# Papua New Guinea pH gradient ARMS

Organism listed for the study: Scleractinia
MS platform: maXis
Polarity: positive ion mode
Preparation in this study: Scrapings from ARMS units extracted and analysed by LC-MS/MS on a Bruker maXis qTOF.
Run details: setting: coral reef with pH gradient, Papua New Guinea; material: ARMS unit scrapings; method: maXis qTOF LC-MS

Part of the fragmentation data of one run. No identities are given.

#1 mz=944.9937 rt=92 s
944.987 Th, 100.00
337.277 Th, 66.17
839.818 Th, 60.31
647.850 Th, 52.94
744.741 Th, 50.00
787.796 Th, 44.11
925.497 Th, 41.17
107.969 Th, 25.00

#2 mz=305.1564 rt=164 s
305.157 Th, 100.00
167.027 Th, 10.36
149.057 Th, 9.74
232.946 Th, 9.74
245.189 Th, 9.58
142.106 Th, 9.42
122.110 Th, 8.79
174.051 Th, 8.48
194.129 Th, 8.48
225.067 Th, 8.32

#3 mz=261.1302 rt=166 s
261.130 Th, 100.00
114.924 Th, 21.91
134.951 Th, 19.38
179.057 Th, 16.30
161.024 Th, 15.17
171.931 Th, 14.89
103.994 Th, 14.33
209.066 Th, 14.33
176.931 Th, 14.05
194.912 Th, 14.05

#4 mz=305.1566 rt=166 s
305.156 Th, 100.00
101.951 Th, 7.01
254.088 Th, 6.81
169.982 Th, 6.60
265.319 Th, 6.60
126.130 Th, 6.20
261.067 Th, 6.00
130.096 Th, 5.49
173.129 Th, 5.49
151.091 Th, 5.39

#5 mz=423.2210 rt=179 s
423.218 Th, 100.00
143.071 Th, 11.89
104.053 Th, 11.53
298.053 Th, 10.99
236.890 Th, 10.45
285.163 Th, 10.09
316.132 Th, 10.09
295.185 Th, 9.91
206.991 Th, 9.55
231.911 Th, 9.55

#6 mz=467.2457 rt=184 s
467.248 Th, 100.00
158.093 Th, 18.37
291.914 Th, 18.12
270.881 Th, 17.85
352.870 Th, 17.32
426.141 Th, 16.80
128.982 Th, 16.54
144.065 Th, 14.70
354.079 Th, 14.70
249.163 Th, 14.44

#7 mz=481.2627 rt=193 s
481.264 Th, 100.00
162.921 Th, 11.55
357.890 Th, 10.43
258.072 Th, 9.95
379.389 Th, 9.63
343.032 Th, 9.47
326.131 Th, 9.31
213.981 Th, 8.99
431.242 Th, 8.99
378.216 Th, 8.83

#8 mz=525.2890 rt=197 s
525.289 Th, 100.00
412.890 Th, 17.09
441.524 Th, 15.04
212.000 Th, 14.58
233.131 Th, 13.67
107.055 Th, 12.99
373.813 Th, 12.99
245.114 Th, 12.76
268.085 Th, 12.52
365.818 Th, 12.52

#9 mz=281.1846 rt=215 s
281.185 Th, 100.00
151.086 Th, 24.34
207.146 Th, 21.29
209.093 Th, 9.03
137.069 Th, 6.25
193.132 Th, 5.45
192.124 Th, 5.43
149.075 Th, 4.27
152.092 Th, 4.10
123.082 Th, 3.91

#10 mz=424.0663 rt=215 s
411.040 Th, 100.00
409.044 Th, 75.20
410.052 Th, 33.06
410.046 Th, 29.32
381.001 Th, 26.39
335.940 Th, 19.20
273.028 Th, 16.00
141.088 Th, 15.47
394.021 Th, 15.47
224.137 Th, 14.66

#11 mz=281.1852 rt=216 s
281.185 Th, 100.00
207.148 Th, 27.15
151.086 Th, 21.09
192.122 Th, 16.77
209.090 Th, 11.27
179.083 Th, 11.16
165.138 Th, 10.71
237.161 Th, 10.10
208.151 Th, 8.07
96.087 Th, 7.01

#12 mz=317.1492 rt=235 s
160.087 Th, 100.00
239.004 Th, 67.43
223.984 Th, 45.36
239.998 Th, 41.53
302.896 Th, 41.21
134.060 Th, 37.06
237.995 Th, 29.71
148.074 Th, 25.56
218.956 Th, 24.28
304.895 Th, 22.36

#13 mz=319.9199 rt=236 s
319.923 Th, 100.00
160.084 Th, 60.25
239.004 Th, 54.15
237.989 Th, 50.34
306.893 Th, 44.24
317.925 Th, 36.55
210.986 Th, 34.30
240.999 Th, 25.95
302.895 Th, 25.63
255.116 Th, 23.40

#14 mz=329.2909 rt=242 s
182.190 Th, 100.00
242.211 Th, 76.22
158.153 Th, 55.76
183.175 Th, 31.88
207.185 Th, 23.39
224.203 Th, 20.07
112.075 Th, 19.13
329.289 Th, 16.75
208.186 Th, 13.82
225.199 Th, 13.66

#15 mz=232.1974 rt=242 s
209.193 Th, 100.00
210.191 Th, 11.22
223.194 Th, 11.13
208.204 Th, 8.33
178.977 Th, 7.62
194.184 Th, 7.54
223.021 Th, 6.57
123.084 Th, 6.22
147.129 Th, 6.13
139.130 Th, 5.78

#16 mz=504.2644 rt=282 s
504.265 Th, 100.00
486.240 Th, 11.40
397.661 Th, 9.61
283.210 Th, 8.65
502.364 Th, 8.65
488.253 Th, 8.51
180.081 Th, 8.24
334.133 Th, 8.24
303.194 Th, 7.83
140.141 Th, 7.42

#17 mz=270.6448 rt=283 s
113.063 Th, 100.00
125.083 Th, 87.70
133.101 Th, 82.18
213.876 Th, 82.18
97.991 Th, 79.44
135.073 Th, 79.44
154.991 Th, 75.34
206.115 Th, 71.24
206.928 Th, 68.51
123.046 Th, 67.14

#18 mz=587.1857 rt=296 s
587.186 Th, 100.00
486.165 Th, 19.70
506.892 Th, 16.46
192.109 Th, 15.47
337.072 Th, 15.21
440.249 Th, 14.71
273.962 Th, 14.47
548.422 Th, 14.47
254.891 Th, 14.21
471.053 Th, 14.21

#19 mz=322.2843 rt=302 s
262.250 Th, 100.00
322.286 Th, 62.21
263.255 Th, 53.22
121.102 Th, 48.10
280.263 Th, 40.84
135.116 Th, 25.00
95.085 Th, 19.85
96.084 Th, 19.27
93.071 Th, 17.55
163.147 Th, 16.22

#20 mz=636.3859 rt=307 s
198.111 Th, 100.00
168.102 Th, 62.55
457.295 Th, 30.86
260.186 Th, 28.98
439.279 Th, 26.71
458.288 Th, 26.71
199.113 Th, 22.36
618.370 Th, 20.70
100.112 Th, 16.15
190.083 Th, 14.49

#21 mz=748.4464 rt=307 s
196.133 Th, 100.00
748.450 Th, 37.45
731.419 Th, 28.66
225.131 Th, 22.16
197.133 Th, 20.52
492.658 Th, 20.19
526.062 Th, 19.54
181.109 Th, 19.21
481.274 Th, 19.21
443.016 Th, 18.57

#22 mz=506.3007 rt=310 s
148.112 Th, 100.00
149.114 Th, 21.73
133.087 Th, 16.69
396.369 Th, 10.55
219.130 Th, 10.39
192.938 Th, 9.77
189.159 Th, 9.61
130.060 Th, 9.13
278.947 Th, 9.13
123.040 Th, 8.98

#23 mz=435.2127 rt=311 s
435.213 Th, 100.00
397.187 Th, 37.45
426.212 Th, 31.10
357.201 Th, 26.03
426.724 Th, 24.44
326.677 Th, 21.58
231.996 Th, 19.36
355.146 Th, 19.36
370.847 Th, 19.04
371.211 Th, 19.04

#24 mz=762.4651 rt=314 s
196.132 Th, 100.00
745.442 Th, 28.66
197.135 Th, 13.59
762.467 Th, 13.59
746.440 Th, 12.27
225.120 Th, 5.17
747.455 Th, 3.92

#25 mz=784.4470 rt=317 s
784.446 Th, 100.00
226.963 Th, 8.39
700.951 Th, 8.12
204.143 Th, 7.84
401.066 Th, 6.74
709.226 Th, 6.05
563.793 Th, 5.91
510.295 Th, 5.78
477.255 Th, 5.64
356.912 Th, 5.50

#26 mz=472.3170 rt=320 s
148.112 Th, 100.00
149.112 Th, 19.63
342.911 Th, 17.15
391.015 Th, 15.70
244.922 Th, 13.01
263.191 Th, 13.01
164.925 Th, 12.60
91.065 Th, 11.98
290.098 Th, 11.36
222.941 Th, 11.16

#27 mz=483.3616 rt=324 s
281.257 Th, 100.00
451.334 Th, 34.91
113.042 Th, 23.49
367.285 Th, 16.17
393.288 Th, 16.05
453.344 Th, 13.10
282.263 Th, 12.96
452.332 Th, 10.66
481.288 Th, 10.40
197.203 Th, 8.86

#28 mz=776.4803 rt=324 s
196.132 Th, 100.00
759.458 Th, 22.99
197.135 Th, 19.93
760.462 Th, 18.13
379.921 Th, 12.39
776.490 Th, 12.03
107.974 Th, 10.77
589.310 Th, 10.24
761.467 Th, 9.52
173.013 Th, 9.34

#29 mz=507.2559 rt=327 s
507.261 Th, 100.00
356.401 Th, 10.60
305.173 Th, 10.16
233.171 Th, 9.57
249.918 Th, 9.57
321.215 Th, 8.98
375.242 Th, 8.84
154.048 Th, 8.54
313.110 Th, 8.39
358.908 Th, 8.25

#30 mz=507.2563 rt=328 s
507.257 Th, 100.00
332.046 Th, 11.21
251.162 Th, 10.28
288.913 Th, 9.97
382.836 Th, 9.66
436.267 Th, 9.66
263.110 Th, 9.50
329.248 Th, 9.50
340.072 Th, 8.88
255.120 Th, 8.10

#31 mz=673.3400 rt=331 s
673.340 Th, 100.00
175.151 Th, 16.93
259.200 Th, 15.65
330.913 Th, 12.78
187.141 Th, 11.66
217.193 Th, 11.66
231.203 Th, 10.38
281.175 Th, 10.38
133.062 Th, 9.91
288.923 Th, 9.42

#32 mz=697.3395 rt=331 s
697.345 Th, 100.00
357.653 Th, 11.86
226.946 Th, 10.95
177.092 Th, 9.67
423.209 Th, 9.31
136.075 Th, 8.94
274.883 Th, 8.58
389.178 Th, 8.58
349.093 Th, 8.39
438.181 Th, 8.39

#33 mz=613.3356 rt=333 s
613.337 Th, 100.00
511.267 Th, 15.14
311.109 Th, 11.90
333.148 Th, 11.74
284.146 Th, 11.05
568.282 Th, 10.03
610.406 Th, 9.69
535.308 Th, 9.19
189.126 Th, 9.01
470.087 Th, 8.84

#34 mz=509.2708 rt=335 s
509.271 Th, 100.00
393.094 Th, 26.03
165.090 Th, 25.61
343.873 Th, 24.79
309.208 Th, 23.99
431.139 Th, 23.99
394.302 Th, 23.57
195.064 Th, 22.77
299.208 Th, 22.77
407.142 Th, 22.77

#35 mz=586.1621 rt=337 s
121.066 Th, 100.00
204.105 Th, 36.57
186.089 Th, 25.93
273.091 Th, 22.81
543.281 Th, 20.00
93.073 Th, 19.37
193.013 Th, 19.07
323.055 Th, 18.75
524.346 Th, 18.43
216.112 Th, 17.50

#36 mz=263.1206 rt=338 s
131.001 Th, 100.00
261.131 Th, 65.28
149.012 Th, 34.06
156.034 Th, 23.68
203.020 Th, 22.36
219.016 Th, 22.03
109.028 Th, 19.90
147.027 Th, 19.57
124.028 Th, 14.15
93.072 Th, 13.98

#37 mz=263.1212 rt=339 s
261.128 Th, 100.00
131.003 Th, 53.17
156.036 Th, 34.99
149.012 Th, 26.17
170.996 Th, 22.86
135.039 Th, 20.39
132.026 Th, 19.84
219.174 Th, 18.46
91.053 Th, 17.63
94.977 Th, 17.36

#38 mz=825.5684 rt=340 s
825.569 Th, 100.00
438.206 Th, 10.03
398.904 Th, 9.88
421.769 Th, 9.56
405.258 Th, 8.62
159.968 Th, 8.47
711.120 Th, 8.31
717.156 Th, 8.31
576.839 Th, 8.15
742.018 Th, 8.15

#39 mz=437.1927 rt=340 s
437.194 Th, 100.00
297.235 Th, 6.77
399.155 Th, 6.59
163.122 Th, 6.32
327.916 Th, 5.96
195.098 Th, 5.87
221.007 Th, 5.78
327.131 Th, 5.78
303.117 Th, 5.23
114.971 Th, 4.87

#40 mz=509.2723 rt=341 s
509.274 Th, 100.00
158.968 Th, 11.77
256.087 Th, 11.77
115.088 Th, 10.98
507.273 Th, 10.59
280.927 Th, 10.20
300.926 Th, 10.00
429.270 Th, 10.00
109.103 Th, 9.80
270.083 Th, 9.80

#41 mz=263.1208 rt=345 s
261.129 Th, 100.00
142.087 Th, 49.54
131.001 Th, 45.02
181.109 Th, 33.25
117.070 Th, 28.05
147.119 Th, 24.89
107.086 Th, 24.21
149.010 Th, 22.17
147.028 Th, 19.23
132.001 Th, 19.01

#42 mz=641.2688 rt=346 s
641.266 Th, 100.00
283.020 Th, 92.43
461.205 Th, 65.28
462.209 Th, 44.26
479.218 Th, 26.88
399.252 Th, 26.05
120.968 Th, 23.25
190.068 Th, 20.45
515.013 Th, 18.76
282.916 Th, 17.65

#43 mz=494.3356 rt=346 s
184.072 Th, 100.00
185.076 Th, 11.68
237.153 Th, 7.84
236.150 Th, 6.45
284.109 Th, 5.71
220.218 Th, 5.47
328.951 Th, 5.14
118.054 Th, 5.06
204.928 Th, 4.98
376.383 Th, 4.98

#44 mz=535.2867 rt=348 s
535.291 Th, 100.00
262.930 Th, 13.45
385.043 Th, 9.91
253.045 Th, 8.22
473.277 Th, 8.07
107.965 Th, 7.93
169.049 Th, 7.79
194.936 Th, 7.79
264.127 Th, 7.79
422.051 Th, 7.51

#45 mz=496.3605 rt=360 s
496.365 Th, 100.00
184.073 Th, 42.53
236.150 Th, 31.79
143.064 Th, 10.75
162.917 Th, 10.60
104.129 Th, 10.43
118.047 Th, 10.43
467.310 Th, 9.95
123.120 Th, 9.63
193.022 Th, 9.63

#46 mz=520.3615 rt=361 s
520.364 Th, 100.00
236.151 Th, 21.95
184.072 Th, 19.32
186.027 Th, 15.58
408.072 Th, 15.38
367.194 Th, 12.95
301.168 Th, 12.76
421.247 Th, 11.63
118.050 Th, 11.44
503.303 Th, 11.44

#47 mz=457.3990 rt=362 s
116.071 Th, 100.00
457.400 Th, 93.60
398.326 Th, 66.99
380.316 Th, 46.04
158.080 Th, 44.31
399.328 Th, 27.08
381.323 Th, 17.83
112.076 Th, 14.18
114.054 Th, 10.24
282.280 Th, 9.48

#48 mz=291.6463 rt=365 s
184.073 Th, 100.00
104.106 Th, 44.19
112.994 Th, 39.62
125.001 Th, 29.57
133.100 Th, 19.18
136.929 Th, 18.71
131.001 Th, 17.61
135.924 Th, 16.98
192.957 Th, 16.20
162.946 Th, 15.72

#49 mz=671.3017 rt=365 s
671.303 Th, 100.00
104.106 Th, 11.11
601.228 Th, 8.83
346.032 Th, 6.96
503.203 Th, 6.65
184.073 Th, 6.02
278.953 Th, 5.92
226.955 Th, 5.71
407.115 Th, 5.71
640.280 Th, 5.71

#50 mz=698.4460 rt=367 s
698.446 Th, 100.00
571.348 Th, 36.84
553.334 Th, 25.93
572.349 Th, 13.55
216.079 Th, 6.73
195.103 Th, 5.94
522.170 Th, 5.85
203.010 Th, 5.75
604.838 Th, 5.46
415.259 Th, 5.36

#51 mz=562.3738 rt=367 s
562.378 Th, 100.00
507.247 Th, 76.41
184.070 Th, 67.85
487.312 Th, 57.84
378.886 Th, 49.28
458.197 Th, 47.83
104.138 Th, 47.15
448.253 Th, 46.42
383.257 Th, 45.70
104.106 Th, 44.29

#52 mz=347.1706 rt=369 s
289.151 Th, 100.00
233.087 Th, 27.59
290.160 Th, 23.12
177.025 Th, 17.65
156.028 Th, 16.43
257.139 Th, 14.00
154.911 Th, 13.79
307.165 Th, 13.59
331.255 Th, 13.59
275.163 Th, 12.78

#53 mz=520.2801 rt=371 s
520.280 Th, 100.00
240.105 Th, 12.65
305.139 Th, 11.30
257.159 Th, 10.96
256.097 Th, 10.79
253.136 Th, 10.46
322.966 Th, 10.46
237.117 Th, 10.12
461.270 Th, 9.78
355.177 Th, 9.44

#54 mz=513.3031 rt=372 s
513.305 Th, 100.00
184.066 Th, 4.11
457.272 Th, 2.56
185.036 Th, 2.53
375.284 Th, 1.94
509.191 Th, 1.94
398.710 Th, 1.83
235.068 Th, 1.80
265.141 Th, 1.80
249.167 Th, 1.66

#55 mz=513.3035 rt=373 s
513.306 Th, 100.00
185.037 Th, 3.97
184.073 Th, 3.17
427.215 Th, 3.04
104.106 Th, 2.95
478.321 Th, 2.82
135.115 Th, 2.78
203.178 Th, 2.78
285.728 Th, 2.69
409.170 Th, 2.60

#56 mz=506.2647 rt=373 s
506.265 Th, 100.00
184.070 Th, 4.78
470.290 Th, 2.64
140.104 Th, 1.88
437.111 Th, 1.85
116.107 Th, 1.82
417.253 Th, 1.56
313.272 Th, 1.53
419.255 Th, 1.51
104.106 Th, 1.48

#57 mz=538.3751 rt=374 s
538.377 Th, 100.00
132.099 Th, 42.77
104.107 Th, 24.05
313.190 Th, 17.97
269.201 Th, 17.21
215.036 Th, 15.95
435.311 Th, 15.44
351.235 Th, 14.94
184.075 Th, 14.69
385.223 Th, 13.42

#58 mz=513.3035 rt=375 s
513.307 Th, 100.00
141.131 Th, 8.06
233.092 Th, 8.06
249.179 Th, 7.73
135.004 Th, 7.51
185.124 Th, 7.08
339.144 Th, 6.97
479.363 Th, 6.54
104.104 Th, 6.43
184.075 Th, 6.43

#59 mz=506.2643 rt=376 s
506.267 Th, 100.00
184.076 Th, 23.52
445.271 Th, 16.06
422.177 Th, 13.57
195.002 Th, 13.20
503.372 Th, 11.85
442.287 Th, 11.66
219.212 Th, 11.28
335.223 Th, 11.09
112.073 Th, 10.90

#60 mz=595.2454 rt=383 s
595.248 Th, 100.00
300.989 Th, 20.00
282.980 Th, 15.87
533.269 Th, 12.28
534.269 Th, 12.28
369.229 Th, 10.00
468.208 Th, 9.89
469.202 Th, 8.59
375.018 Th, 8.26
577.244 Th, 8.26

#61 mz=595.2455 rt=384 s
595.245 Th, 100.00
535.217 Th, 19.17
282.981 Th, 18.26
369.235 Th, 15.93
146.982 Th, 12.61
577.233 Th, 9.88
246.972 Th, 9.05
388.245 Th, 8.54
264.967 Th, 7.80
247.957 Th, 7.14

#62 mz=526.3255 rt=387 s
524.394 Th, 100.00
526.325 Th, 96.34
451.296 Th, 31.62
407.298 Th, 16.86
356.217 Th, 14.17
292.968 Th, 13.79
429.337 Th, 13.42
123.037 Th, 13.22
495.733 Th, 12.26
184.069 Th, 12.07

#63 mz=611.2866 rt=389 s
611.287 Th, 100.00
567.298 Th, 24.29
538.256 Th, 14.20
568.297 Th, 11.57
539.262 Th, 10.53
104.110 Th, 6.92
566.289 Th, 5.51
565.280 Th, 5.26
494.274 Th, 4.47
421.233 Th, 4.22

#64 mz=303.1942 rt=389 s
182.092 Th, 100.00
167.070 Th, 58.25
139.073 Th, 32.93
140.078 Th, 30.88
121.102 Th, 30.00
154.095 Th, 26.46
183.098 Th, 22.64
168.077 Th, 18.82
124.052 Th, 17.94
137.076 Th, 17.94

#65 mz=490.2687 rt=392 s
490.271 Th, 100.00
421.228 Th, 8.33
125.132 Th, 6.63
437.187 Th, 6.00
146.982 Th, 5.73
203.044 Th, 5.73
259.202 Th, 5.73
338.861 Th, 5.55
361.041 Th, 5.38
239.242 Th, 5.20

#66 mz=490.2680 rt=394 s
490.272 Th, 100.00
278.072 Th, 19.58
321.146 Th, 18.68
388.883 Th, 18.37
159.086 Th, 17.77
294.975 Th, 17.16
107.085 Th, 16.87
258.129 Th, 16.26
318.229 Th, 16.26
230.002 Th, 15.66

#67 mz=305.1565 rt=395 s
305.159 Th, 100.00
190.923 Th, 10.78
195.143 Th, 10.46
194.115 Th, 9.80
206.922 Th, 9.80
115.055 Th, 9.64
183.093 Th, 9.48
185.054 Th, 9.48
303.247 Th, 9.48
217.155 Th, 9.31

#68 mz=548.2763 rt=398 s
548.279 Th, 100.00
236.148 Th, 71.68
184.075 Th, 60.89
205.122 Th, 36.16
245.127 Th, 32.57
341.305 Th, 29.96
530.387 Th, 23.78
359.182 Th, 20.85
315.162 Th, 20.19
104.106 Th, 19.21

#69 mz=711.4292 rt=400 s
711.433 Th, 100.00
327.169 Th, 25.07
226.958 Th, 23.44
622.252 Th, 22.11
533.019 Th, 18.81
371.210 Th, 18.15
184.072 Th, 17.49
386.742 Th, 17.16
627.170 Th, 16.50
584.342 Th, 15.52

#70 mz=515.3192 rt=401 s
515.319 Th, 100.00
231.005 Th, 13.29
277.342 Th, 8.82
252.137 Th, 8.41
362.179 Th, 8.28
376.263 Th, 8.28
259.140 Th, 6.79
288.912 Th, 6.79
424.226 Th, 6.79
482.175 Th, 6.79

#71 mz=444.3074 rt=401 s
444.307 Th, 100.00
419.182 Th, 16.89
247.127 Th, 12.72
204.885 Th, 12.13
255.978 Th, 11.53
315.190 Th, 11.33
421.192 Th, 11.33
239.131 Th, 11.13
405.216 Th, 11.13
435.650 Th, 11.13

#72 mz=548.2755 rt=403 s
548.277 Th, 100.00
488.255 Th, 16.36
489.259 Th, 10.33
236.146 Th, 7.09
490.244 Th, 7.02
411.209 Th, 5.63
448.274 Th, 5.17
487.288 Th, 5.03
135.001 Th, 4.37
462.256 Th, 4.24

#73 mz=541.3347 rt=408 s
541.334 Th, 100.00
205.120 Th, 16.10
251.127 Th, 7.70
251.158 Th, 6.58
149.060 Th, 6.15
458.508 Th, 6.15
257.148 Th, 5.80
287.878 Th, 5.37
221.110 Th, 4.93
130.057 Th, 4.85

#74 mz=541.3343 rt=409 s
541.337 Th, 100.00
205.122 Th, 30.64
395.460 Th, 20.68
90.957 Th, 20.42
371.181 Th, 17.27
321.892 Th, 17.02
371.157 Th, 16.24
179.070 Th, 15.44
206.118 Th, 15.19
293.173 Th, 14.92

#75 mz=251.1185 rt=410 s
147.080 Th, 100.00
107.051 Th, 31.52
132.055 Th, 29.15
148.085 Th, 26.22
133.064 Th, 23.45
146.069 Th, 20.13
119.087 Th, 18.14
161.096 Th, 16.16
121.064 Th, 14.83
131.054 Th, 14.17

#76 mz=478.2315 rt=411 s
478.235 Th, 100.00
250.178 Th, 33.57
251.174 Th, 15.32
388.250 Th, 12.52
398.141 Th, 10.46
233.078 Th, 9.57
319.216 Th, 8.98
446.195 Th, 8.84
385.174 Th, 8.54
257.142 Th, 8.25

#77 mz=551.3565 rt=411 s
551.359 Th, 100.00
184.073 Th, 55.32
283.046 Th, 18.82
534.410 Th, 17.42
220.925 Th, 17.14
477.877 Th, 16.86
158.955 Th, 16.30
381.268 Th, 16.30
274.919 Th, 16.02
379.281 Th, 16.02

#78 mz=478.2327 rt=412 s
478.234 Th, 100.00
233.083 Th, 22.79
250.176 Th, 22.18
332.270 Th, 17.25
388.248 Th, 17.25
475.297 Th, 14.17
286.193 Th, 13.76
420.328 Th, 12.94
267.112 Th, 12.73
178.090 Th, 12.32

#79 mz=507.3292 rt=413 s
507.328 Th, 100.00
505.288 Th, 39.79
505.250 Th, 36.18
504.259 Th, 32.57
329.071 Th, 32.23
445.326 Th, 23.35
200.061 Th, 22.69
276.919 Th, 22.36
342.126 Th, 20.40
343.191 Th, 19.74

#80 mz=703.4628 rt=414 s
452.311 Th, 100.00
325.212 Th, 53.71
194.117 Th, 52.15
470.322 Th, 52.15
298.221 Th, 43.53
639.407 Th, 41.04
703.462 Th, 40.75
297.222 Th, 39.50
576.355 Th, 39.50
326.217 Th, 38.89

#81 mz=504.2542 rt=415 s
287.126 Th, 100.00
286.906 Th, 86.50
304.169 Th, 83.76
446.221 Th, 83.76
161.095 Th, 81.07
121.096 Th, 79.75
289.153 Th, 79.75
437.194 Th, 77.01
444.223 Th, 77.01
452.193 Th, 75.69

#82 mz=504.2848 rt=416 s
504.285 Th, 100.00
420.251 Th, 32.52
502.272 Th, 18.23
502.405 Th, 16.26
467.303 Th, 12.95
217.207 Th, 9.49
158.963 Th, 9.34
392.219 Th, 9.34
502.353 Th, 9.34
473.346 Th, 8.58

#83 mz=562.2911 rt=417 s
502.270 Th, 100.00
562.289 Th, 80.57
503.272 Th, 32.47
504.266 Th, 18.98
505.271 Th, 14.83
451.274 Th, 11.86
466.289 Th, 9.56
220.935 Th, 8.75
526.305 Th, 7.86
292.996 Th, 5.49

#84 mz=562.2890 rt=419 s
562.294 Th, 100.00
502.273 Th, 55.47
466.299 Th, 26.42
503.279 Th, 17.27
135.004 Th, 13.82
488.252 Th, 13.42
243.183 Th, 12.60
132.995 Th, 12.40
288.919 Th, 12.40
253.108 Th, 12.19

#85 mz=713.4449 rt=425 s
713.449 Th, 100.00
226.959 Th, 16.19
275.200 Th, 15.94
476.856 Th, 15.70
200.948 Th, 14.25
337.098 Th, 13.28
711.327 Th, 13.28
600.357 Th, 13.05
367.223 Th, 12.81
586.346 Th, 12.81

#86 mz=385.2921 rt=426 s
385.292 Th, 100.00
151.150 Th, 17.66
133.099 Th, 17.11
321.144 Th, 14.67
149.101 Th, 13.85
193.080 Th, 13.85
154.926 Th, 12.23
272.907 Th, 12.23
279.169 Th, 12.23
337.226 Th, 12.23

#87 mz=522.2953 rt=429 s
522.294 Th, 100.00
486.314 Th, 66.41
414.297 Th, 27.20
443.290 Th, 21.07
336.056 Th, 18.66
520.240 Th, 18.13
386.175 Th, 17.33
451.278 Th, 17.33
487.315 Th, 17.33
320.879 Th, 16.53

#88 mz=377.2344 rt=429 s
119.017 Th, 100.00
214.979 Th, 50.49
104.998 Th, 36.87
216.979 Th, 28.66
272.029 Th, 27.64
232.095 Th, 23.89
232.053 Th, 23.21
160.925 Th, 21.84
106.002 Th, 20.83
197.129 Th, 20.83

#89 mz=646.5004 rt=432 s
351.249 Th, 100.00
318.238 Th, 62.50
352.259 Th, 29.71
319.244 Th, 22.40
376.924 Th, 16.27
353.076 Th, 16.04
644.466 Th, 15.56
195.101 Th, 14.86
353.255 Th, 14.86
642.876 Th, 14.39

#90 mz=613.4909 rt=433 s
318.240 Th, 100.00
319.243 Th, 21.11
336.254 Th, 11.88
319.188 Th, 4.34
434.834 Th, 4.01
317.219 Th, 3.96
157.099 Th, 3.68
262.919 Th, 3.52
321.285 Th, 3.41
275.200 Th, 3.30

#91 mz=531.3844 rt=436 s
531.386 Th, 100.00
473.277 Th, 15.30
472.261 Th, 13.71
304.096 Th, 11.25
410.188 Th, 11.25
474.277 Th, 10.89
425.295 Th, 10.55
116.049 Th, 10.19
344.851 Th, 10.02
288.915 Th, 9.84

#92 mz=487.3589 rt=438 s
487.361 Th, 100.00
367.196 Th, 26.49
386.215 Th, 12.13
369.213 Th, 10.60
226.952 Th, 9.91
349.234 Th, 9.91
425.069 Th, 9.91
363.188 Th, 9.57
197.071 Th, 8.54
443.751 Th, 8.37

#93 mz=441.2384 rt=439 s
90.983 Th, 100.00
119.089 Th, 89.70
215.182 Th, 85.30
213.068 Th, 83.84
229.086 Th, 83.84
173.073 Th, 82.37
107.090 Th, 77.93
222.032 Th, 77.93
221.197 Th, 76.46
320.217 Th, 73.54

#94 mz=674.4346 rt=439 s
674.435 Th, 100.00
209.118 Th, 13.11
264.920 Th, 11.22
578.384 Th, 9.95
385.254 Th, 9.32
247.119 Th, 9.16
305.246 Th, 9.16
177.089 Th, 9.00
672.234 Th, 8.53
173.155 Th, 8.37

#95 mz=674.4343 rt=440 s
674.437 Th, 100.00
158.960 Th, 35.60
451.410 Th, 20.13
507.278 Th, 20.13
572.850 Th, 19.81
274.971 Th, 17.96
541.236 Th, 17.96
514.882 Th, 17.65
356.915 Th, 17.33
404.921 Th, 17.33

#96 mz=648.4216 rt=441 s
648.419 Th, 100.00
288.925 Th, 16.58
539.228 Th, 12.99
507.273 Th, 12.81
226.948 Th, 11.87
242.935 Th, 11.87
592.856 Th, 11.87
337.284 Th, 11.68
421.282 Th, 11.30
209.121 Th, 11.11

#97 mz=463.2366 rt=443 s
343.196 Th, 100.00
361.209 Th, 23.14
362.210 Th, 21.30
344.198 Th, 16.93
346.195 Th, 9.79
179.004 Th, 7.28
220.014 Th, 7.28
347.203 Th, 7.14
343.245 Th, 6.88
276.006 Th, 6.74

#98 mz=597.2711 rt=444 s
553.284 Th, 100.00
597.274 Th, 74.02
579.263 Th, 26.64
554.287 Th, 23.27
580.257 Th, 18.87
535.220 Th, 18.65
411.173 Th, 17.19
595.253 Th, 15.31
198.125 Th, 14.47
494.296 Th, 13.21

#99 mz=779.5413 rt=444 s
401.265 Th, 100.00
402.265 Th, 72.27
399.214 Th, 31.42
403.265 Th, 17.86
402.354 Th, 13.15
362.919 Th, 12.73
400.230 Th, 12.73
226.946 Th, 12.12
452.219 Th, 12.12
184.075 Th, 11.91

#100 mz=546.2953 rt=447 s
486.276 Th, 100.00
546.302 Th, 89.36
450.297 Th, 72.90
451.304 Th, 49.37
543.378 Th, 41.77
488.272 Th, 28.10
487.282 Th, 25.32
544.382 Th, 21.78
511.352 Th, 18.74
158.970 Th, 17.97
